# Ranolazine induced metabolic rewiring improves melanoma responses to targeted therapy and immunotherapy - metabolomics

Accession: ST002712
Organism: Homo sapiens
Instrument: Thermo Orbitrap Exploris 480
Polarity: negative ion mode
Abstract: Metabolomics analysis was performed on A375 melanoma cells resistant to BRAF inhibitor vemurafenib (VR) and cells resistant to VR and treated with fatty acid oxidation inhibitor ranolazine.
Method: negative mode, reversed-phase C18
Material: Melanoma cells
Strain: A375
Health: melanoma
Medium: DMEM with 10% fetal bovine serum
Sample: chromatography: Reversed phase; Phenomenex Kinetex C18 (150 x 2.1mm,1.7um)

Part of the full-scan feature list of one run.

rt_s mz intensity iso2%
153 129.976 6.5e4 -
153 581.372 5.9e4 -
153 173.118 5.9e4 -
153 778.559 5.3e4 -
153 444.245 4.6e5 -
153 564.344 4.1e5 -
153 898.553 3.3e5 -
153 627.539 1.8e5 -
153 797.534 1.6e5 -
153 563.249 1.1e5 -
153 536.283 8.8e4 -
153 549.290 8.5e4 -
153 419.320 7.9e4 -
153 160.911 6.5e4 -
153 227.092 6.3e4 -
153 271.119 5.7e4 -
154 587.339 5.1e5 48
154 788.523 4.9e5 -
154 821.536 4.3e5 -
154 194.049 3.6e5 -
154 441.263 3.5e5 52
154 738.508 3.4e5 -
154 613.560 2.4e5 -
154 585.529 2.1e5 -
154 461.203 1.4e5 -
154 534.354 1.3e5 -
154 720.497 1.3e5 -
154 538.377 1.1e5 -
154 273.134 1.1e5 -
154 612.386 1.1e5 -
154 257.103 1.0e5 -
154 231.087 8.8e4 -
154 847.551 8.6e4 -
154 737.496 8.5e4 -
154 654.462 8.5e4 -
154 585.510 8.5e4 -
154 515.282 8.1e4 -
154 102.957 8.1e4 -
154 133.992 7.6e4 -
154 259.119 7.1e4 -
154 315.145 6.8e4 -
154 539.326 6.8e4 -
154 451.325 6.6e4 -
154 158.082 6.5e4 -
154 221.082 6.3e4 -
154 255.088 5.5e4 -
154 409.262 5.4e4 -
154 243.160 5.4e4 -
154 125.900 5.3e4 -
154 543.482 5.8e5 -
154 227.401 4.6e5 -
154 515.432 2.6e5 -
154 99.926 1.7e5 -
154 285.244 1.5e5 -
154 611.329 1.2e5 -
154 733.503 1.2e5 -
154 168.034 1.1e5 -
154 309.174 9.6e4 -
154 168.989 8.0e4 -
154 273.098 7.8e4 -
154 143.035 7.8e4 -
154 285.083 7.7e4 -
154 557.479 7.5e4 -
154 116.035 7.4e4 -
154 786.673 7.3e4 -
154 74.025 7.1e4 -
154 461.349 6.2e4 -
154 95.616 5.3e4 -
154 233.103 1.2e5 -
154 311.259 7.9e4 -
154 688.581 7.4e4 -
154 429.214 7.1e5 -
154 339.290 3.9e5 -
154 759.519 2.4e5 -
154 615.360 1.4e5 -
154 126.965 6.8e4 -
154 372.294 6.2e4 -
155 136.892 5.1e5 -
155 596.348 1.1e5 -
155 114.949 8.4e4 -
155 821.647 6.8e4 -
155 495.318 6.5e4 -
155 112.986 6.6e5 -
155 97.328 1.4e5 -
155 187.098 1.2e5 -
155 367.269 9.2e4 -
155 199.134 7.1e4 -
155 159.942 5.2e4 -
155 352.207 1.1e5 -
155 443.302 8.5e4 -
155 281.249 5.6e4 -
155 65.015 5.3e5 -
155 157.052 4.7e5 -
155 159.067 3.4e5 -
155 171.067 3.0e5 -
155 119.035 8.7e4 -
155 99.020 5.9e4 -
155 69.009 5.8e4 -
155 74.025 5.4e4 -
156 431.301 8.7e4 -
156 407.257 7.0e4 -
156 470.286 5.9e4 -
156 342.173 5.3e4 -
156 219.087 1.1e5 -
156 659.529 7.3e4 -
156 413.291 5.9e4 -
156 581.372 5.8e4 -
156 824.553 5.6e4 -
156 561.438 5.5e4 -
157 127.001 5.1e5 -
157 251.202 5.2e4 -
157 171.103 2.6e5 -
157 173.082 1.0e5 -
157 101.173 6.3e4 -
157 118.918 5.7e4 -
157 85.029 5.5e4 -
157 327.233 6.1e5 -
157 101.062 1.3e5 -
157 355.286 1.2e5 -
157 657.529 9.9e4 -
157 536.406 7.6e4 -
157 387.275 5.9e4 -
157 450.297 5.2e4 -
157 129.019 1.3e5 -
157 283.228 1.0e5 -
157 98.025 7.7e4 -
157 844.543 7.6e4 -
157 569.497 7.0e4 -
158 180.034 2.9e5 -
158 239.202 1.8e5 -
158 614.563 8.3e4 -
158 823.525 8.1e4 -
158 487.401 7.0e4 -
158 732.482 6.9e4 -
158 495.318 6.1e4 -
158 647.465 6.0e4 -
158 445.336 5.9e4 -
158 285.083 8.8e4 -
158 784.514 6.7e4 -
158 564.344 5.7e4 -
158 535.403 1.6e5 -
158 157.087 1.3e5 -
158 196.028 1.3e5 -
158 580.363 1.1e5 -
159 821.518 7.6e5 -
159 418.326 6.3e5 -
159 429.213 5.3e5 -
159 537.384 4.7e5 -
159 389.326 3.8e5 -
159 765.527 2.8e5 -
159 97.328 1.7e5 -
159 843.540 1.3e5 -
159 75.009 1.3e5 -
159 367.270 1.3e5 -
159 507.191 1.2e5 -
159 680.478 9.9e4 -
159 513.355 8.8e4 -
159 389.335 7.7e4 -
159 92.928 7.0e4 -
159 111.000 6.8e4 -
159 299.150 6.8e4 -
159 201.113 6.6e4 -
159 521.387 6.2e4 -
159 87.617 5.9e4 -
159 395.283 5.8e4 -
159 785.535 5.5e4 -
159 287.114 5.2e4 -
159 586.532 9.5e4 -
159 100.934 9.3e4 -
159 78.986 7.9e4 -
159 112.955 7.3e4 -
159 459.351 7.0e4 -
159 134.047 6.0e4 -
159 393.286 5.8e4 -
159 721.501 5.5e4 -
159 159.939 2.7e5 -
159 571.513 8.6e4 -
159 240.077 6.5e4 -
159 330.292 6.4e4 -
159 446.170 6.1e4 -
159 158.127 5.3e4 -
159 521.397 5.3e4 -
160 680.550 6.3e4 -
160 654.461 5.7e4 -
160 353.306 6.6e4 -
160 74.025 5.3e4 -
160 285.244 1.2e5 -
160 313.239 7.3e4 -
160 450.297 7.2e4 -
161 155.002 2.9e5 -
161 273.134 5.8e4 -
161 136.892 7.4e5 -
161 281.249 6.4e4 -
161 390.329 5.9e4 -
161 389.335 5.9e4 -
161 468.136 5.4e4 -
161 98.395 3.8e5 -
161 389.331 1.2e5 -
161 298.247 6.5e4 -
161 388.298 6.2e4 -
161 271.119 5.5e4 -
161 412.343 9.0e4 -
161 732.482 6.4e4 -
162 351.231 6.2e5 40
162 87.009 4.3e5 -
162 65.015 4.1e5 -
162 463.328 1.7e5 -
162 543.463 1.2e5 -
162 132.900 1.0e5 -
162 99.020 8.5e4 -
162 585.362 6.9e4 -
162 449.312 6.8e4 -
162 487.268 5.5e4 -
162 701.594 4.1e5 -
162 309.205 2.2e5 -
162 323.190 1.9e5 -
162 68.996 1.6e5 -
162 585.510 1.5e5 -
162 869.555 1.4e5 -
162 248.080 1.3e5 -
162 635.475 1.3e5 -
162 769.502 1.0e5 -
162 85.030 7.3e4 -
162 255.088 5.5e4 -
162 439.283 1.3e5 -
162 201.958 9.4e4 -
162 207.106 6.5e4 -
162 156.997 5.4e4 -
162 655.456 5.3e4 -
163 303.233 3.4e5 -
163 699.497 1.5e5 -
163 669.401 5.2e4 -
163 265.148 7.5e5 -
163 180.034 4.7e5 -
163 673.481 4.2e5 -
163 199.007 1.8e5 -
163 393.296 1.3e5 -
163 122.976 1.2e5 -
163 313.165 1.2e5 -
163 813.548 1.2e5 -
163 645.450 1.1e5 -
163 777.556 1.1e5 -
163 671.565 1.1e5 -
163 671.466 9.5e4 -
163 277.184 9.3e4 -
163 125.900 6.4e4 -
163 721.503 5.5e5 -
163 221.390 3.2e5 -
163 85.949 2.5e5 -
163 392.284 2.1e5 -
163 293.179 2.0e5 -
163 221.640 1.8e5 -
163 704.569 1.7e5 -
163 967.552 1.6e5 -
163 86.060 1.3e5 -
163 823.550 1.3e5 -
163 98.729 1.2e5 -
163 279.127 1.0e5 -
163 953.537 1.0e5 -
163 647.466 9.9e4 -
163 538.377 8.3e4 -
163 160.937 8.0e4 -
163 839.563 7.6e4 -
163 127.040 7.5e4 -
163 570.331 7.5e4 -
163 786.508 7.4e4 -
163 353.200 7.1e4 -
163 858.521 6.8e4 -
163 937.581 6.3e4 -
163 872.537 5.6e4 -
164 683.417 9.8e4 -
164 131.990 8.3e4 -
164 149.995 7.5e4 -
164 398.258 5.5e4 -
164 106.041 1.8e5 -
164 299.149 6.5e4 -
164 298.156 1.4e5 -
164 97.328 1.0e5 -
164 705.572 8.5e4 -
164 684.420 8.2e4 -
164 215.051 5.7e4 -
164 766.531 5.4e4 -
165 329.249 2.6e5 -
165 196.028 1.8e5 -
165 485.271 1.5e5 -
165 100.934 1.2e5 -
165 200.986 1.1e5 -
165 287.994 8.6e4 -
165 213.077 7.3e4 -
165 425.185 6.1e4 -
165 563.248 6.0e4 -
165 281.249 6.0e4 -
165 899.566 4.5e5 26
165 569.329 1.5e5 -
165 152.002 1.2e5 -
165 137.892 9.0e4 -
165 241.073 6.3e4 -
165 583.513 2.7e5 -
165 266.151 1.2e5 -
165 669.298 8.4e4 -
165 487.268 8.0e4 -
165 159.943 7.0e4 -
165 185.155 5.3e4 -
165 254.221 2.2e5 -
165 914.575 1.6e5 -
165 512.290 7.4e4 -
165 111.009 5.6e4 -
165 110.976 5.3e4 -
165 136.965 5.3e4 -
166 165.019 2.1e5 -
166 245.103 1.6e5 -
166 99.926 1.5e5 -
166 132.868 1.4e5 -
166 185.082 8.1e4 -
166 743.524 7.0e4 -
166 369.301 6.7e4 -
166 117.932 6.5e4 -
166 515.282 6.4e4 -
166 127.040 5.8e4 -
166 101.286 1.6e5 -
166 114.020 1.1e5 -
166 135.971 1.0e5 -
166 128.035 9.7e4 -
166 613.560 9.5e4 -
166 101.397 9.0e4 -
166 580.362 7.0e4 -
166 243.124 5.7e4 -
166 269.249 5.6e4 -
166 297.244 2.7e5 -
166 97.328 9.1e4 -
166 103.004 9.1e4 -
166 117.056 6.7e4 -
166 99.009 6.5e4 -
167 457.317 9.3e4 -
167 138.020 5.6e4 -
167 583.495 1.0e5 -
167 97.323 7.4e4 -
167 612.384 6.8e4 -
167 116.923 6.7e4 -
167 243.087 5.5e4 -
167 95.728 1.5e5 -
167 442.266 6.5e4 -
167 367.251 1.6e5 -
167 78.919 7.8e4 -
168 799.550 1.8e5 -
168 116.926 1.7e5 -
168 466.310 7.9e4 -
168 393.111 6.3e4 -
168 585.361 5.9e4 -
168 513.355 5.3e4 -
168 161.914 2.2e5 -
168 248.080 1.5e5 -
168 693.471 1.4e5 -
168 259.013 1.1e5 -
168 92.949 1.0e5 -
168 277.051 9.7e4 -
168 393.286 5.3e4 -
168 160.938 6.6e4 -
168 581.371 5.4e4 -
168 95.728 5.9e5 -
168 279.233 4.7e5 -
168 396.278 9.7e4 -
168 609.528 9.0e4 -
168 411.348 8.9e4 -
168 367.236 5.3e4 -
169 92.838 3.7e5 -
169 243.160 5.4e4 -
169 92.949 1.8e5 -
169 349.275 6.6e4 -
170 84.009 7.9e4 -
170 126.965 6.9e4 -
170 227.092 5.3e4 -
170 216.854 6.7e5 -
170 587.339 6.4e5 -
170 719.487 6.3e5 -
170 745.503 6.1e5 -
170 95.840 5.5e5 -
170 571.513 4.7e5 -
170 312.172 4.3e5 -
170 677.550 3.9e5 38
170 415.306 3.3e5 -
170 275.054 3.3e5 -
170 457.226 3.2e5 -
170 589.336 2.3e5 -
170 391.262 2.2e5 -
170 298.156 2.0e5 -
170 154.966 1.8e5 -
170 653.459 1.8e5 -
170 962.478 1.7e5 -
170 194.906 1.7e5 -
170 196.028 1.6e5 -
170 507.191 1.4e5 -
170 401.291 1.2e5 -
170 95.951 1.1e5 -
170 821.647 1.1e5 -
170 116.932 1.0e5 -
170 800.552 9.9e4 -
170 97.328 9.2e4 -
170 93.061 8.7e4 -
170 571.326 8.5e4 -
